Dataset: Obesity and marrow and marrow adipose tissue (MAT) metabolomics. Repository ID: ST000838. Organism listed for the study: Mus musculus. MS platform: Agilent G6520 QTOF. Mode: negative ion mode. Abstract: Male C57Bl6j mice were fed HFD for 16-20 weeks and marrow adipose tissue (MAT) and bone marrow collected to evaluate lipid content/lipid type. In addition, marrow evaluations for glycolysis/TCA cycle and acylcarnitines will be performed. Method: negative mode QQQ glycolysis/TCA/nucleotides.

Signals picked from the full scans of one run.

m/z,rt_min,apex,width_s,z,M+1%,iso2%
723.328,2.26,6.5e3,5,-,-,-
607.263,2.26,6.2e3,7,1,30,109
725.331,2.26,4.0e3,6,-,-,-
741.339,2.26,3.9e3,6,-,-,-
679.304,2.26,3.9e3,9,-,-,-
781.364,2.26,3.4e3,5,1,42,72
695.320,2.26,3.3e3,7,-,-,-
737.334,2.26,3.0e3,6,-,-,-
797.365,2.26,2.9e3,5,-,-,-
767.355,2.26,2.9e3,7,1,33,-
735.343,2.26,2.6e3,6,1,37,-
785.376,2.26,2.1e3,5,-,-,-
837.397,2.26,2.1e3,7,-,-,-
197.810,2.28,7.0e3,10,-,-,-
195.813,2.28,5.0e3,10,-,-,-
153.870,2.28,2.5e3,5,-,-,-
199.807,2.30,3.2e3,10,-,-,-
264.162,2.30,2.9e3,4,-,-,-
487.287,2.31,3.5e3,16,-,-,-
130.994,2.31,2.1e3,35,-,-,-
380.980,2.33,2.9e3,10,-,-,-
230.988,2.33,2.4e3,19,-,-,-
248.975,2.35,1.3e5,43,-,-,-
330.981,2.38,2.3e3,13,-,-,-
287.057,2.41,4.1e3,18,-,-,-
473.283,2.43,2.3e3,7,-,-,-
351.224,2.44,2.4e3,8,1,18,-
421.230,2.46,4.6e4,7,1,24,9
412.115,2.46,3.3e3,15,-,-,-
255.091,2.46,3.0e3,16,-,-,-
465.308,2.48,4.0e3,7,1,32,11
337.209,2.48,3.1e3,8,1,29,-
307.197,2.49,3.2e3,8,1,26,-
249.977,2.51,4.5e3,42,1,18,-
293.182,2.53,6.4e3,8,1,17,-
353.203,2.56,2.7e3,7,1,25,-
309.176,2.58,3.8e3,6,-,-,-
279.167,2.59,2.6e3,7,1,16,-
339.202,2.61,2.6e3,10,-,-,-
265.150,2.63,9.8e3,8,1,16,7
325.187,2.66,1.1e4,8,1,19,8
283.073,2.66,3.7e3,8,-,-,-
311.171,2.71,1.4e4,9,1,18,11
297.156,2.76,5.0e3,10,1,21,-
322.169,2.86,4.4e3,9,1,24,-
283.267,2.89,7.9e4,11,1,19,3
168.991,2.94,5.7e3,18,-,-,-
281.251,2.96,1.9e4,12,1,21,-
251.098,2.99,8.8e3,10,1,13,-
89.025,2.99,2.6e3,51,-,-,-
269.251,3.01,3.5e3,13,1,23,-
101.026,3.04,4.5e3,50,-,-,-
255.235,3.06,5.2e4,13,1,17,2
134.048,3.06,2.1e4,22,-,-,-
390.024,3.07,3.1e3,52,-,-,-
59.015,3.11,4.2e3,50,-,-,-
313.043,3.12,1.0e4,50,1,18,-
443.145,3.12,3.1e3,49,-,-,-
245.045,3.14,1.3e5,49,-,-,-
468.999,3.14,2.7e3,50,-,-,-
247.043,3.16,5.4e4,56,-,-,-
427.130,3.16,1.9e4,38,1,24,32
253.219,3.16,3.4e3,14,-,-,-
241.219,3.17,3.5e3,15,1,22,-
312.047,3.17,2.9e3,46,-,-,-
209.068,3.19,2.4e4,50,-,-,-
246.049,3.19,1.0e4,51,-,-,-
426.134,3.19,5.0e3,33,-,-,-
392.023,3.19,2.4e3,47,-,-,-
391.021,3.24,1.0e4,52,-,-,-
119.036,3.26,1.6e4,48,-,-,-
210.072,3.27,2.3e3,43,-,-,-
227.203,3.29,6.3e3,16,1,23,-
248.046,3.31,5.5e3,58,-,-,-
403.199,3.47,4.5e3,21,-,-,-
477.237,3.47,3.9e3,28,1,31,-
347.137,3.49,2.6e3,20,1,24,-
153.024,3.52,3.1e3,14,-,-,-
461.246,3.52,2.4e3,39,-,-,-
199.172,3.54,1.1e4,13,1,11,-
551.273,3.54,2.2e3,29,-,-,-
493.234,3.61,2.5e3,26,-,-,-
419.198,3.64,3.2e3,28,-,-,-
293.178,3.72,5.1e3,16,1,20,-
345.158,3.77,2.9e3,24,-,-,-
171.140,3.90,2.4e3,25,-,-,-
289.130,4.10,4.1e3,27,1,24,-
377.090,4.10,3.1e3,55,-,-,-
157.124,4.15,4.0e3,17,-,-,-
143.109,4.47,4.1e3,18,-,-,-
110.979,4.48,2.2e3,14,-,-,-
345.093,4.65,2.6e3,48,-,-,-
217.109,4.68,4.3e3,17,-,-,-
339.037,4.68,2.3e3,141,1,27,-
229.110,4.73,2.5e3,16,-,-,-
215.095,5.03,2.4e3,24,1,16,-
115.078,5.28,4.8e3,10,-,-,-
215.094,5.28,2.6e3,9,-,-,-
127.078,5.38,2.1e3,13,1,15,-
245.105,5.40,4.5e3,11,1,15,-
